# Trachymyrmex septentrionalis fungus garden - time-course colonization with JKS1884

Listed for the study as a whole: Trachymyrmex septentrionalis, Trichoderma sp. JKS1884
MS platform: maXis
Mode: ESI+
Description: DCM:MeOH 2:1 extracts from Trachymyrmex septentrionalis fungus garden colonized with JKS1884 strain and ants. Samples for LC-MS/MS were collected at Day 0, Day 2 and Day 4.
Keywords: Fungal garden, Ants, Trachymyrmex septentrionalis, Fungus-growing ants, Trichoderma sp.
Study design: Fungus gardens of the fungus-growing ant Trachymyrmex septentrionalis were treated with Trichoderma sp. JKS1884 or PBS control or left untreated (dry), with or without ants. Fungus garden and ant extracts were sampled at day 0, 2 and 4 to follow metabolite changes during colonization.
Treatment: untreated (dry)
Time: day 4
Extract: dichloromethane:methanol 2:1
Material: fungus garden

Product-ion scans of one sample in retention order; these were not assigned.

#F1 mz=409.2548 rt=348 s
MAJOR (over 30%) | 281.1348
MODERATE (10 to 30%) | 149.1333,169.0463,280.1618,321.1617
MINOR (up to 10%) | 123.0830,126.1301,135.0828,156.0396,157.0983,167.0832,170.0471,173.1008,175.1485,183.0649,197.1350,198.0887,207.1075,223.1314,239.0886,243.0997,247.0869,251.1233,251.1729,255.2137,269.1421,276.2261,281.0739,281.0965,282.1422,283.1324,289.1864,294.2375,322.1670,368.2680,409.2585

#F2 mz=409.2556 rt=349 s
MAJOR (over 30%) | 281.1350,321.1665
MODERATE (10 to 30%) | 322.1682
MINOR (up to 10%) | 95.0510,105.0699,109.1058,111.0466,121.1057,125.0057,149.1344,156.0391,161.1354,163.1463,169.0485,172.1166,177.1252,187.1120,189.0456,189.1659,198.1530,217.0957,233.0941,235.1433,243.2125,251.0946,255.1543,278.2264,294.1978,309.1653,322.1292,323.1669,350.1337,368.2903,380.3196,390.2163,391.2768

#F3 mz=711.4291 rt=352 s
MAJOR (over 30%) | 195.0995,221.1149,251.1251,367.2074
MODERATE (10 to 30%) | 107.0132,166.0978,191.1035,207.0977,233.1141,279.1188,368.2110
MINOR (up to 10%) | 149.0584,151.0744,163.1095,165.0892,179.0673,179.1056,194.1294,196.1030,222.1208,234.1182,249.1085,250.1136,252.1294,280.1203,369.2131

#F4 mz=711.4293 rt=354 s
MAJOR (over 30%) | 221.1155,251.1261,367.2082
MODERATE (10 to 30%) | 166.0971,233.1140,279.1192,368.2095
MINOR (up to 10%) | 107.0122,123.0798,149.0583,163.1101,165.0892,179.0691,181.0837,184.0770,191.1045,194.1295,195.0991,207.0984,222.1199,249.1129,250.1142,252.1313,369.2184

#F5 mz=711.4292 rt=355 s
MAJOR (over 30%) | 221.1157,251.1244,367.2089
MODERATE (10 to 30%) | 166.0987,184.0749,233.1167,279.1188,368.2093
MINOR (up to 10%) | 107.0133,109.1066,145.1038,147.1148,151.0748,161.1343,165.0853,167.1035,179.0686,185.0749,194.1295,195.1006,204.1042,207.1001,208.0994,209.1259,222.1213,233.1547,234.1173,250.1184,252.1277,263.2385,289.1593,359.2176,365.2188,369.2224,370.2117,375.2139

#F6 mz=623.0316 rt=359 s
MAJOR (over 30%) | 477.9886,540.0056,558.0162,623.0325
MODERATE (10 to 30%) | 331.9518,393.9702,413.9763,415.9715,455.9870,475.9942,541.0079
MINOR (up to 10%) | 269.9370,287.9468,289.9451,291.9397,311.9480,351.9590,353.9554,395.9684,457.9805,478.9831,559.0199

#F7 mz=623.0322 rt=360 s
MAJOR (over 30%) | 477.9877,540.0053,558.0161,623.0314
MODERATE (10 to 30%) | 393.9706,413.9766,415.9722,455.9879,475.9941,541.0098
MINOR (up to 10%) | 269.9392,287.9489,289.9430,290.9251,291.9368,329.9572,331.9534,333.9484,351.9586,353.9564,373.9640,395.9647,457.9825,478.9871,559.0179

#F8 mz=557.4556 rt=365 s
MAJOR (over 30%) | 557.4547
MODERATE (10 to 30%) | 109.1036,119.0870,131.0879,133.1028,147.1160,157.1041,161.1339,175.1478,187.1482,215.1795,317.2457,521.4409,539.4498
MINOR (up to 10%) | 95.0898,105.0711,121.1046,123.1178,135.1181,145.1006,173.1334,183.1180,189.1625,197.1340,199.1498,201.1638,211.1509,231.2087,245.2222,291.2364,303.2355,331.2644,373.3083,401.3357,415.3557,473.3606

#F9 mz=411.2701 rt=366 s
MAJOR (over 30%) | 281.1365
MODERATE (10 to 30%) | 156.0428,169.0480,282.1413
MINOR (up to 10%) | 109.1082,113.0218,139.0379,183.0614,211.0978,225.1111,269.1389,370.2954,393.2508,411.2640

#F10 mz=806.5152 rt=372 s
MAJOR (over 30%) | 806.5162
MINOR (up to 10%) | 184.0740,207.0977,313.1820,317.2059,335.2156,493.3282,495.2799,495.3330,496.2728,496.3429,497.2903,778.5216,779.5329

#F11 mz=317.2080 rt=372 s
MAJOR (over 30%) | 215.1770,317.2066
MODERATE (10 to 30%) | 107.0855,131.0893,137.0930,145.1032,147.1207,171.1142,187.1099,187.1499,200.1564,253.1959,271.2169
MINOR (up to 10%) | 101.0628,109.0999,121.1063,134.1131,135.1152,151.1088,157.1003,159.0681,159.1090,176.0850,179.0830,180.0814,183.1147,185.1323,186.1393,187.0765,189.0880,196.1233,199.1202,201.1269,209.1251,229.2018,297.3341

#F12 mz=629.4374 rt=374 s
MAJOR (over 30%) | 317.2076
MODERATE (10 to 30%) | 247.1307,318.2118
MINOR (up to 10%) | 207.1001,248.1341,315.1562,335.2191,351.1850

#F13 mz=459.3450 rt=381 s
MAJOR (over 30%) | 459.3447
MODERATE (10 to 30%) | 107.0875,109.1029,121.1013,133.1041,135.1165,145.1019,147.1187,149.1310,157.1032,159.1176,161.1336,163.1133,163.1506,175.1124,175.1457,177.1628,197.1287,201.1280,213.1636,225.1649,269.1917,271.2067,287.1960,423.3222,441.3322,457.3627
MINOR (up to 10%) | 131.0867,173.1313,185.1326,191.1077,199.1496,209.1298,253.1955,297.2203,377.3254

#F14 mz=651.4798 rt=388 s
MAJOR (over 30%) | 177.1254,337.2334
MODERATE (10 to 30%) | 195.1358,319.2235,338.2377
MINOR (up to 10%) | 166.0966,178.1290,195.1002,196.1410,207.0993,221.1144,235.1287,247.0842,320.2293,339.2413

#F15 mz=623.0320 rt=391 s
MAJOR (over 30%) | 477.9884,540.0059,558.0154,623.0314
MODERATE (10 to 30%) | 393.9699,413.9747,415.9723,455.9862,475.9934,541.0082
MINOR (up to 10%) | 287.9459,289.9422,291.9397,331.9531,351.9590,353.9555,373.9639,395.9655,457.9821,478.9839,559.0183

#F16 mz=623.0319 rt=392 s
MAJOR (over 30%) | 477.9879,540.0045,558.0161,623.0314
MODERATE (10 to 30%) | 331.9517,393.9682,413.9764,415.9715,455.9870,475.9931,541.0076
MINOR (up to 10%) | 269.9352,287.9452,289.9417,290.9266,291.9386,292.9228,333.9494,349.9602,351.9581,352.9420,353.9549,373.9636,395.9654,457.9828,478.9859,559.0205

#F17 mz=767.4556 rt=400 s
MAJOR (over 30%) | 184.0742,207.0987,211.0592,223.1281,263.1228,277.1393,279.1190,323.1411,333.2008,335.1437,349.1594,389.2274,407.2400,423.2334,447.2311,449.2517,461.2440,467.3113,468.3092,487.2632,519.2589,573.3397,574.3386,607.3517,621.3619,679.3620,767.4567
MODERATE (10 to 30%) | 322.1356,377.1688,435.2379,445.2528,448.2386,533.2779,557.3448,605.3597,608.3574

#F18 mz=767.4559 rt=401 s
MAJOR (over 30%) | 184.0740,207.0992,263.1233,333.2031,335.1455,445.2556,447.2347,448.2367,461.2500,462.2561,519.2620,573.3386,607.3484,608.3555,621.3571,767.4557
MODERATE (10 to 30%) | 208.1043,221.1126,277.1352,323.1470,349.1618,377.1899,389.2297,435.2276,449.2458,459.2712,475.2699,501.2532,517.2746,571.3592,574.3385,575.3515,587.3527,589.3353,605.3713,679.3671

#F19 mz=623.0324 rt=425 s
MAJOR (over 30%) | 477.9884,540.0067,558.0172,623.0323
MODERATE (10 to 30%) | 331.9522,393.9698,413.9764,415.9729,455.9872,475.9945,541.0090
MINOR (up to 10%) | 125.9939,269.9361,287.9456,289.9428,290.9290,291.9390,311.9480,329.9577,333.9472,351.9599,353.9545,373.9627,457.9853,478.9883,559.0237

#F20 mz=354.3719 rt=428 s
MAJOR (over 30%) | 296.3292,338.3766
MODERATE (10 to 30%) | 297.3333,354.3733
MINOR (up to 10%) | 100.1149,282.3162,298.3443,339.3825,352.3563

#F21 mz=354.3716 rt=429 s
MAJOR (over 30%) | 296.3311,338.3770
MODERATE (10 to 30%) | 297.3327,339.3799
MINOR (up to 10%) | 100.1142,117.0770,184.0761,352.3543,354.3721

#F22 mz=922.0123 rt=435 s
MAJOR (over 30%) | 922.0142
MODERATE (10 to 30%) | 465.3336
MINOR (up to 10%) | 127.0790,147.1194,156.1146,159.1192,163.1097,165.0889,183.1092,191.1079,196.0580,203.1781,211.1385,219.2073,227.1293,229.1435,232.1113,233.1537,237.1114,245.1496,271.1666,275.1659,277.2198,283.0168,289.1816,341.2453,351.1944,363.1694,457.2675,465.2927,466.3180,489.2441,520.2559,789.9792,919.5220,919.6016

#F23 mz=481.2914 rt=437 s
MAJOR (over 30%) | 355.2231,481.2911
MODERATE (10 to 30%) | 356.2262
MINOR (up to 10%) | 357.2300,373.2310

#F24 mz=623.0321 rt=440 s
MAJOR (over 30%) | 477.9880,540.0057,558.0165,623.0318
MODERATE (10 to 30%) | 393.9680,413.9776,415.9709,455.9858,475.9923,541.0101
MINOR (up to 10%) | 289.9431,290.9271,291.9379,331.9540,351.9575,373.9621,457.9829,478.9830,538.2581,559.0208,565.2444

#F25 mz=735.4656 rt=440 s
MAJOR (over 30%) | 184.0742,335.2181,487.2654,488.2686,501.2810,575.3568,647.3787,648.3762
MODERATE (10 to 30%) | 153.0542,207.0982,211.0603,223.1288,263.1271,277.1420,333.2021,349.1591,373.2317,391.2445,423.2359,435.2375,447.2361,461.2526,463.2648,475.2643,485.2836,489.2716,517.3472,557.3425,559.2864,573.3735,576.3564,577.3707,589.3736,613.3681,733.4490,735.4672

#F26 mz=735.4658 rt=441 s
MAJOR (over 30%) | 184.0737,335.2156,391.2466,447.2346,463.2679,485.2870,487.2658,488.2725,501.2829,575.3569,613.3724,647.3752,648.3795
MODERATE (10 to 30%) | 207.1023,211.0583,221.1162,223.1286,263.1254,303.1568,317.2092,333.2018,373.2326,389.2269,405.2563,407.2363,423.2333,435.2303,461.2540,475.2653,517.3445,557.3410,559.2891,563.3546,573.3787,576.3555,589.3664

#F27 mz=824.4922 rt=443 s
MAJOR (over 30%) | 184.0742,313.2726,479.3710,571.4694
MODERATE (10 to 30%) | 109.1023,153.1266,155.0099,239.2386,314.2787,326.2711,467.3716,468.3788,480.3747,493.3841,495.3789,572.4750
MINOR (up to 10%) | 121.1032,137.0991,161.1323,163.1138,173.1210,181.1223,187.1492,229.1434,236.1422,241.1456,242.1393,255.1685,259.2027,275.1988,315.2333,393.2399,477.3907,496.3595,505.3823,512.3593

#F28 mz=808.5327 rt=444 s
MAJOR (over 30%) | 180.1391,184.0739,278.1136,352.1500,599.5036,600.5043
MODERATE (10 to 30%) | 146.9836,198.1492,263.2361,296.1257,334.1411,337.2715,491.3720,492.3740,601.5082,614.3819,615.4979
MINOR (up to 10%) | 109.1038,181.1413,245.2243,254.1741,279.2308,319.2581,338.2762,353.1496,353.2666,479.3687,505.3872,516.4061,615.3844,616.4991,623.4990,625.5152,633.5092,667.5150,749.5068

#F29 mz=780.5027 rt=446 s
MAJOR (over 30%) | 184.0741
MODERATE (10 to 30%) | 313.2730,479.3727,571.4752
MINOR (up to 10%) | 109.1043,121.1031,123.1182,145.1056,159.1185,215.1780,239.2362,241.1948,255.1615,275.1989,282.2775,314.2764,315.2308,467.3755,468.3713,480.3749,493.3886,572.4752,587.4631,588.4662

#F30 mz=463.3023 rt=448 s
MAJOR (over 30%) | 403.2448
MODERATE (10 to 30%) | 95.0885,177.0920,343.2243,404.2529
MINOR (up to 10%) | 107.0890,109.0668,121.1044,131.0832,135.0848,137.1359,139.0768,145.1028,147.0826,149.0992,159.1195,162.1016,165.0603,173.0944,173.1334,189.1300,192.1093,193.0849,205.1236,219.1351,231.1784,247.2024,261.1833,303.2361,317.2410,318.2541,333.2012,344.2272,405.2420,461.2692,463.3065

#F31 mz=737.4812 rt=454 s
MAJOR (over 30%) | 184.0748,207.0983,211.0582,223.1315,263.1259,322.1388,333.2009,335.1465,349.1650,407.2400,421.2541,423.2354,435.2351,461.2516,559.3659,577.3697,607.3466,737.4856
MODERATE (10 to 30%) | 195.1009,239.1299,253.1024,277.1403,294.1438,311.1486,323.1450,405.2270,424.2407,447.2424,475.2652,517.3495,519.2531,573.3381,575.3881,591.3860,649.3875,685.4647

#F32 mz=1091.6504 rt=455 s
MAJOR (over 30%) | 973.5862,1089.6437,1091.6484
MODERATE (10 to 30%) | 107.0877,119.0887,333.2027,377.2251,403.2007,417.2246,473.2452,488.2702,515.3392,531.2456,559.3300,587.3463,589.3234,593.2822,611.3568,627.3402,629.3640,631.3721,643.3837,655.3784,671.3940,683.3797,727.4131,739.4437,741.4504,751.4322,757.4389,772.4376,787.4756,929.5569,931.5416,933.5414,1057.6393

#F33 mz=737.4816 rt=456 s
MAJOR (over 30%) | 447.2357,461.2487,577.3714,607.3409,737.4773
MODERATE (10 to 30%) | 184.0736,207.0990,263.1240,335.1449,377.1954,423.2354,435.2356,445.2560,448.2385,462.2553,519.2567,559.3627,573.3378,574.3434,575.3886,578.3754,591.3811,608.3476,735.4669
MINOR (up to 10%) | 211.0589,221.1173,267.1176,279.1221,333.2042,349.1618,391.2081,405.2240,407.2381,449.2434,589.3314,735.5192

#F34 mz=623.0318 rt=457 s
MAJOR (over 30%) | 477.9888,540.0049,558.0161,623.0310
MODERATE (10 to 30%) | 331.9528,393.9701,413.9761,415.9719,455.9854,475.9909,541.0079
MINOR (up to 10%) | 269.9370,289.9436,290.9294,291.9368,309.9528,311.9460,329.9588,333.9455,351.9599,352.9440,353.9545,373.9659,391.9757,395.9648,457.9836,478.9841,559.0198

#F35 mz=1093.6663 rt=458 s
MAJOR (over 30%) | 1093.6649
MODERATE (10 to 30%) | 933.5611,1005.5721,1091.6482
MINOR (up to 10%) | 195.0627,277.2172,333.2022,349.1978,405.2289,419.2366,433.2238,449.2497,461.2486,477.2473,501.2476,503.2642,529.3162,573.3317,589.3370,603.3511,615.3521,627.3547,641.3716,655.3768,657.3702,715.4402,739.4451,769.4479,787.4564,899.5384,931.5822,934.5578,935.5664,947.5801,1006.6003,1059.6705

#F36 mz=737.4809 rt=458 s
MAJOR (over 30%) | 184.0726,447.2321,607.3502,735.4675,737.4869
MODERATE (10 to 30%) | 263.1318,277.1453,335.1488,377.1880,421.2194,435.2313,445.2525,448.2376,461.2500,573.3358,577.3763,578.3776,605.3269,606.3287,608.3384
MINOR (up to 10%) | 185.0767,253.1012,257.1472,336.1556,393.2227,436.2346,446.2583,449.2452,462.2437,487.2562,488.2545,531.3240,547.3567,559.3659,574.3670,591.3749

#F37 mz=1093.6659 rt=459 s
MAJOR (over 30%) | 1093.6669
MODERATE (10 to 30%) | 933.5572,934.5572,1005.5752
MINOR (up to 10%) | 333.2062,515.2670,531.3251,555.3303,585.3481,587.3563,589.3361,601.3293,603.3496,615.3525,627.3560,643.3420,683.4219,715.4395,727.4503,739.4409,741.4528,753.4512,769.4515,771.4778,773.4507,787.4595,845.4793,899.5374,913.5680,931.5797,947.5720,948.5695,1006.5804,1059.6678,1060.6643,1091.6539

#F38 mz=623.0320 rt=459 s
MAJOR (over 30%) | 477.9883,540.0062,558.0164,623.0319
MODERATE (10 to 30%) | 331.9528,393.9712,413.9764,415.9728,455.9868,475.9935,541.0093
MINOR (up to 10%) | 287.9467,289.9423,290.9254,351.9601,353.9550,457.9831,478.9866

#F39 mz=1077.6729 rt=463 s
MAJOR (over 30%) | 1077.6750
MODERATE (10 to 30%) | 645.3597,757.4542,771.4512,917.5659,918.5471,1075.6527
MINOR (up to 10%) | 333.2036,337.1647,349.2054,443.2344,459.2426,473.2501,491.2457,589.3317,601.3265,629.3625,669.3670,723.4501,739.4382,741.4392,753.4536,755.4695,759.4520,772.4739,773.4396,883.5521,899.5574,901.5685,915.5763,919.5723,931.5853,932.5799,933.5666,989.5768,1043.6591

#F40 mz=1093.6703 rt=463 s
MAJOR (over 30%) | 1091.6609,1093.6654
MODERATE (10 to 30%) | 163.1138,181.0497,207.0979,317.2039,333.2091,377.1528,393.2283,405.2130,447.2359,477.2588,573.3341,577.3252,585.3449,587.3607,601.3398,603.3494,615.3483,617.3651,627.3925,629.3695,631.3342,641.3885,643.3683,653.3605,657.3617,715.4179,739.4454,741.4572,765.4605,785.4370,809.4615,919.5317,933.5790,1090.6409
